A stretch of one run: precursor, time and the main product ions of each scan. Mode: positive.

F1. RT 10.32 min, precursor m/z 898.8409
[
158.972 9
200.958 8
218.164 8
226.947 12
288.187 8
431.274 9
431.928 10
480.542 20
481.545 11
494.564 100
495.565 25
758.860 9
828.900 8
829.571 8
]

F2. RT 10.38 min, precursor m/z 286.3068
[
109.104 5
131.972 4
163.076 5
173.152 5
217.121 6
233.909 5
243.886 6
262.904 5
263.895 4
268.154 6
268.294 5
284.228 4
284.296 56
286.311 100
]

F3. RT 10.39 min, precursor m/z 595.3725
[
179.071 34
184.889 33
210.050 31
226.954 31
401.729 34
415.261 32
462.009 35
477.099 35
525.292 100
526.294 57
562.870 33
578.452 33
590.852 33
593.293 37
]

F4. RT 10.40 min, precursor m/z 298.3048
[
170.060 100
183.145 93
184.889 81
206.864 72
237.258 78
252.881 59
258.276 67
266.283 72
279.144 67
283.164 55
296.292 78
]

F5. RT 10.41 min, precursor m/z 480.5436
[
122.099 1
254.275 1
284.335 2
298.912 1
341.350 1
342.966 1
420.285 1
422.005 1
441.295 5
450.257 1
477.283 1
477.491 1
477.778 1
480.551 100
]

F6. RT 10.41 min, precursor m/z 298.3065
[
122.130 4
160.969 4
184.889 4
200.223 5
210.227 3
257.252 3
258.284 3
279.147 3
280.316 5
283.175 6
296.131 4
296.230 3
296.299 3
298.310 100
]

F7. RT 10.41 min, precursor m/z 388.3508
[
102.100 50
103.054 35
105.068 100
184.891 59
185.888 30
238.907 44
252.881 34
288.144 40
302.203 33
319.135 31
328.132 37
348.291 34
384.100 44
385.236 50
]

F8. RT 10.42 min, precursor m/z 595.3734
[
158.965 44
179.071 52
179.093 54
184.885 53
259.123 43
296.326 49
320.860 44
325.068 45
328.201 42
388.864 43
460.915 43
525.286 100
587.997 52
593.584 61
]

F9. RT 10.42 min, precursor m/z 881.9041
[
226.952 9
306.011 5
362.928 5
383.242 4
424.257 4
445.875 4
494.566 100
495.570 31
496.573 13
497.320 4
538.229 5
742.757 4
815.512 6
816.529 5
]

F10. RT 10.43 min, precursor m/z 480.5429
[
89.057 2
166.089 1
226.952 1
271.164 1
344.967 1
346.928 2
411.727 1
441.296 3
443.441 2
446.352 3
446.397 1
465.389 2
478.340 1
480.549 100
]

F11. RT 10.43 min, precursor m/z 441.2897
[
129.870 61
272.158 47
275.118 54
289.270 49
301.176 54
306.894 64
307.094 55
358.945 57
438.237 100
438.292 70
438.526 51
439.022 46
439.235 84
439.459 46
]

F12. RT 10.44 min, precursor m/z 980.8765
[
115.071 6
158.962 8
200.972 6
226.955 17
251.983 6
291.229 6
432.913 6
493.532 7
494.563 100
495.266 8
495.567 62
496.571 15
519.555 6
980.888 14
]

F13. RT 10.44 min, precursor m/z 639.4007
[
226.877 9
226.953 10
254.139 8
268.963 8
271.153 10
311.287 9
364.882 9
550.315 9
553.303 10
569.308 11
628.361 8
637.353 10
637.472 21
639.408 100
]

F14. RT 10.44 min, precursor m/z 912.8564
[
223.020 4
226.953 5
227.960 4
300.983 4
344.741 4
430.913 5
480.545 5
494.566 100
495.566 40
496.576 16
606.400 4
646.848 5
703.882 5
808.859 5
]

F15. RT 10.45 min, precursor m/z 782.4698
[
226.950 14
237.141 8
365.141 8
392.282 8
396.255 8
421.808 8
431.205 11
540.324 14
566.697 8
601.900 8
633.425 8
703.893 8
779.486 10
782.480 100
]

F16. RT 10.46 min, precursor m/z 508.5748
[
154.122 3
230.115 4
256.287 4
259.113 4
298.973 3
306.887 5
438.263 3
441.297 6
441.749 4
442.293 3
493.555 5
505.819 4
506.560 5
508.579 100
]

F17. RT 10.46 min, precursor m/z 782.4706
[
200.957 8
215.134 8
226.951 19
306.902 9
320.859 11
441.299 11
468.297 9
507.069 8
511.330 8
540.323 17
541.330 8
566.886 8
596.078 8
782.480 100
]

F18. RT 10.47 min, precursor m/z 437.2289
[
95.066 58
109.067 77
184.892 82
252.876 71
253.128 66
320.866 74
322.867 63
323.917 59
362.340 68
406.723 66
434.139 100
434.746 85
435.200 59
435.355 63
]

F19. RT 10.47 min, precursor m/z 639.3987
[
162.939 10
217.118 10
226.953 17
266.189 9
310.322 11
336.268 13
364.940 13
378.685 12
426.205 11
515.294 10
562.294 20
570.314 16
607.356 12
639.404 100
]

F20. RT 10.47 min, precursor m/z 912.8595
[
145.117 3
200.952 3
226.948 6
339.194 3
427.949 4
430.915 3
437.143 3
477.307 4
480.544 5
494.566 100
495.569 46
496.571 14
586.375 4
799.776 3
]

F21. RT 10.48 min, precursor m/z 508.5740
[
151.139 3
208.139 3
226.961 5
254.291 3
282.317 3
287.225 3
306.895 3
437.244 4
441.294 5
476.312 3
505.322 3
506.343 3
506.564 6
508.579 100
]

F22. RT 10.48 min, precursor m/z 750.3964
[
226.950 3
683.432 3
693.354 5
709.378 100
710.382 50
711.379 49
712.377 19
]

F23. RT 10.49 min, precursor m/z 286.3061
[
140.117 43
175.198 38
239.137 45
243.879 57
268.301 34
271.145 38
284.293 100
284.335 44
]

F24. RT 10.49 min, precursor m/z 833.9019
[
158.961 5
226.952 17
263.159 3
333.948 3
362.926 4
430.920 4
441.298 4
494.564 100
495.566 33
496.574 6
702.866 5
753.505 4
830.515 3
]

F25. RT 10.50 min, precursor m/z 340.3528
[
101.059 49
157.088 41
219.120 42
222.144 41
239.796 58
242.250 45
271.126 83
300.165 46
301.128 41
324.175 48
337.233 51
338.149 42
338.236 97
338.343 100
]

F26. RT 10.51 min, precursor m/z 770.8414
[
158.967 12
177.119 10
187.128 10
226.950 100
362.924 11
381.254 9
430.919 19
431.930 9
439.280 8
494.568 13
498.897 21
549.358 10
566.883 12
634.868 16
]

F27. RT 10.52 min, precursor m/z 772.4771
[
158.964 16
200.949 11
219.070 11
226.952 100
227.957 28
362.926 16
430.910 19
441.310 10
469.927 11
498.905 42
531.151 12
575.897 11
770.845 17
772.488 47
]

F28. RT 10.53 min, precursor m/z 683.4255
[
158.967 12
226.954 21
307.195 8
312.172 8
346.784 10
347.195 7
362.923 10
502.896 7
601.314 8
613.335 10
660.796 8
681.468 11
681.573 8
683.431 100
]

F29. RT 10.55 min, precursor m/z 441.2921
[
76.979 1
129.995 1
183.091 1
226.955 1
245.180 1
262.911 1
315.158 1
316.109 1
406.210 1
438.234 2
438.503 10
439.240 2
439.506 9
441.299 100
]

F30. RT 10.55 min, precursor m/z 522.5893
[
151.115 45
177.112 43
184.892 83
226.952 60
235.135 52
270.280 55
279.004 49
298.351 46
320.862 75
350.355 47
386.276 49
388.845 52
519.318 44
520.583 100
]

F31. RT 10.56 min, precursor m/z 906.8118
[
158.966 6
226.953 29
265.962 6
300.993 6
362.926 7
430.909 6
494.566 100
495.572 6
498.904 5
634.882 13
702.878 5
770.850 7
903.564 8
904.568 10
]

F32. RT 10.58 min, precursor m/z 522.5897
[
177.114 4
182.908 3
184.891 7
270.315 5
320.863 5
378.384 4
388.858 4
441.297 6
442.302 4
519.565 4
519.836 3
520.352 6
520.584 4
522.596 100
]

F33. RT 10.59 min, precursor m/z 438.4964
[
158.965 3
173.129 3
199.213 3
214.253 3
242.283 3
261.270 3
301.221 3
313.087 3
315.165 4
337.365 3
354.012 3
367.362 3
436.480 5
438.502 100
]

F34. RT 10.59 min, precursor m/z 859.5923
[
226.953 7
315.154 4
438.501 13
439.505 6
441.298 100
442.301 35
443.301 9
494.563 4
]

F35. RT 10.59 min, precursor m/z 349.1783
[
160.132 70
174.949 75
197.081 79
211.863 64
297.702 80
307.255 68
318.165 93
337.928 68
341.343 91
347.173 100
]

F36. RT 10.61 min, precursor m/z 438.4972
[
121.063 2
129.988 2
165.011 2
217.104 2
242.282 2
254.285 2
301.173 2
311.195 2
315.154 2
400.294 2
406.206 2
426.173 3
436.282 2
438.503 100
]

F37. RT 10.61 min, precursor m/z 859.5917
[
315.150 3
438.506 14
439.503 5
441.297 100
442.297 36
443.305 4
]

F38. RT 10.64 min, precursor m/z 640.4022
[
158.962 72
175.109 69
215.105 73
226.952 100
282.318 70
294.236 63
350.880 66
553.307 86
554.299 63
569.310 89
571.231 70
571.328 63
579.269 70
636.660 65
]

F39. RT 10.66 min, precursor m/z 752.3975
[
158.962 10
170.118 8
203.148 9
226.952 16
265.968 12
388.858 10
442.863 10
693.340 18
696.353 9
709.375 100
710.382 90
711.381 78
712.384 36
750.415 8
]

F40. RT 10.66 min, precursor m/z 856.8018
[
226.950 8
315.159 3
362.922 4
438.502 37
439.506 15
439.907 3
441.299 100
442.301 19
443.302 3
494.565 6
496.559 3
854.583 4
]

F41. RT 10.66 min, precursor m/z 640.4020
[
189.165 12
201.012 11
226.951 23
266.973 13
283.267 19
295.224 11
301.166 19
389.262 14
505.901 12
558.287 12
569.305 24
638.410 12
638.684 15
640.408 100
]

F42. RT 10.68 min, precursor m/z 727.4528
[
197.979 8
200.958 8
226.954 19
227.955 7
252.878 9
291.101 8
306.209 8
320.860 12
456.846 9
468.802 7
523.005 8
605.372 9
657.375 11
727.458 100
]

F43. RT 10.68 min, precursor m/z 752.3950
[
158.965 14
226.950 20
320.862 7
343.106 7
439.285 7
441.299 11
626.906 7
683.430 7
709.380 100
710.385 46
711.382 55
712.382 40
713.381 12
721.903 8
]

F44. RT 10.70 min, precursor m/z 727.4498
[
112.072 8
191.130 7
226.951 21
252.873 12
259.167 9
307.199 10
311.252 8
441.296 8
592.813 14
660.792 13
685.435 8
723.952 8
725.470 8
727.457 100
]

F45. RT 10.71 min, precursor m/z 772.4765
[
141.054 11
158.111 13
158.964 16
226.951 100
226.988 12
227.958 11
294.938 16
354.248 15
362.927 42
430.915 35
494.563 11
498.901 79
566.888 43
634.872 25
]

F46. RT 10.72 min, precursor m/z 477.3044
[
243.948 44
245.109 39
266.125 46
276.871 37
291.889 41
301.190 47
337.142 37
371.163 40
371.236 49
428.865 37
441.271 51
475.293 41
475.797 44
477.305 100
]

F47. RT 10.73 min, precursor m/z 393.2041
[
149.018 5
159.968 6
184.895 5
188.039 6
231.208 5
242.855 5
265.966 5
276.937 7
320.826 6
327.149 5
389.172 5
390.182 5
391.197 9
393.209 100
]

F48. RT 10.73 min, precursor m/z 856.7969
[
158.961 6
226.950 12
311.909 5
351.847 5
362.929 6
364.890 5
438.502 78
439.504 22
441.298 100
442.302 22
494.569 9
629.420 5
770.876 6
854.567 6
]

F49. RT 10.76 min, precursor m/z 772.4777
[
158.966 20
175.091 15
226.950 100
265.967 21
276.851 12
294.950 12
362.926 51
430.912 41
469.095 15
498.899 32
499.890 14
566.893 15
599.398 12
627.893 12
]

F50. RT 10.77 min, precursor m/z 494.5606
[
242.284 1
270.316 1
494.568 100
]

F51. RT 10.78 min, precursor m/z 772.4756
[
90.976 16
129.990 11
158.965 43
160.971 10
226.952 100
362.923 24
430.911 47
498.901 22
499.908 15
502.326 12
566.884 21
626.054 10
634.874 21
671.964 14
]

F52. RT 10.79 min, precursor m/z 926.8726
[
158.961 9
226.951 16
317.207 6
362.917 6
474.963 6
494.566 100
495.570 41
496.570 8
508.584 24
509.581 9
523.592 5
922.006 7
923.018 8
924.018 7
]

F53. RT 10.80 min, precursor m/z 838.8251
[
158.966 24
216.934 11
226.952 100
227.956 23
265.963 12
294.942 15
430.918 37
494.566 18
498.899 13
566.890 18
634.876 13
702.865 35
770.847 16
771.493 16
]

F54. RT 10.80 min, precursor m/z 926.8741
[
158.964 7
226.949 7
242.928 6
243.935 6
362.928 6
396.941 5
494.565 100
495.571 29
496.570 11
498.898 6
508.572 7
510.593 5
594.928 5
923.014 14
]

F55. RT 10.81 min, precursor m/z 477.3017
[
122.101 79
127.147 64
133.090 66
190.905 71
199.168 75
257.312 61
340.207 71
433.336 67
445.291 79
460.285 64
461.266 79
467.222 68
475.284 91
475.314 100
]

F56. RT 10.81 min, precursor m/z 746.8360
[
226.954 16
270.330 10
320.863 17
424.277 12
469.971 11
472.905 12
475.987 10
490.301 14
577.939 12
679.481 10
709.379 100
710.388 22
711.387 15
746.845 56
]

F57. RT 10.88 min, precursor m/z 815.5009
[
226.170 13
226.951 16
258.181 10
294.944 15
315.010 9
335.262 9
346.784 15
439.506 10
494.569 11
573.684 12
579.375 14
677.444 10
714.696 11
815.512 100
]

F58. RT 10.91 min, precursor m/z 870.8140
[
158.968 10
226.950 46
362.926 13
430.914 26
438.502 100
439.508 21
441.295 32
442.300 20
455.313 45
456.315 21
457.311 14
494.561 12
566.879 20
702.870 11
]

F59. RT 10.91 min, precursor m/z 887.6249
[
158.962 9
226.950 17
244.159 9
362.932 20
421.229 9
441.775 9
455.311 100
456.315 62
457.337 9
466.538 9
481.055 11
494.569 30
634.438 10
884.096 9
]

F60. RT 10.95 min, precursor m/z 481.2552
[
117.096 6
141.161 5
158.965 5
177.119 5
210.114 5
243.292 7
261.087 6
441.296 27
441.971 6
442.298 7
447.251 5
478.156 8
479.328 9
481.261 100
]

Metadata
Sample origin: Cyanobacteria
Instrument: maXis
Preparation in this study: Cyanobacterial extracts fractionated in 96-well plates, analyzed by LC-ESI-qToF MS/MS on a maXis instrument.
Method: LC-ESI-qToF MS/MS, maXis
Title: Cyanobacteria
